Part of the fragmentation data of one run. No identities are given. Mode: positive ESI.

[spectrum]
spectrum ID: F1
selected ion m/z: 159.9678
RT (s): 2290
M/Z  rel. int.
56.943  605
97.967  999
98.052  46
98.886  65
98.963  210

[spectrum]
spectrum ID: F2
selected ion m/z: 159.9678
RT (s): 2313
M/Z  rel. int.
56.943  298
58.529  22
97.967  999
116.177  36
141.959  147

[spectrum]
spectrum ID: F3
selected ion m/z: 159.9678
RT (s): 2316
M/Z  rel. int.
56.942  291
97.970  999
100.929  149

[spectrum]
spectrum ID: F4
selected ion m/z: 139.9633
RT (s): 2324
M/Z  rel. int.
66.426  51
95.079  348
121.029  999

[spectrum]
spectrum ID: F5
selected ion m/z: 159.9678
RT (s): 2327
M/Z  rel. int.
56.939  121
57.071  184
85.944  84
90.938  53
97.968  999
100.927  285
141.965  414

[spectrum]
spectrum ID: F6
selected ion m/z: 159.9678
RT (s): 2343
M/Z  rel. int.
56.943  159
72.050  29
97.968  999
100.930  145

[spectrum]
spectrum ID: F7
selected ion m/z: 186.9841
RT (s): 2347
M/Z  rel. int.
84.087  999
100.931  385
117.935  789

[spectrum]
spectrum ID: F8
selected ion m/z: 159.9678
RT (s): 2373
M/Z  rel. int.
56.943  409
97.968  999
100.932  373
118.942  43

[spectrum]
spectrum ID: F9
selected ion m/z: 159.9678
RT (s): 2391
M/Z  rel. int.
56.943  171
97.888  21
97.967  999
100.931  207
101.020  111
113.937  47
141.954  44

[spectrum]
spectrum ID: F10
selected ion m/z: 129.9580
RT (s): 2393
M/Z  rel. int.
55.932  228
56.940  47
71.928  198
72.935  100
112.953  999

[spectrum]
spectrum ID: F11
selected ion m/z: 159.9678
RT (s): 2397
M/Z  rel. int.
56.942  172
97.969  999
100.918  211
141.953  82

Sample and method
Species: Streptomyces sp.
MS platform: 6530A Q-TOF LC/MS
Latitude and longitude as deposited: 18.06 N, 89.48 W
Strain: KL111A
Title: Mexican Actinobacterial Isolates
MassIVE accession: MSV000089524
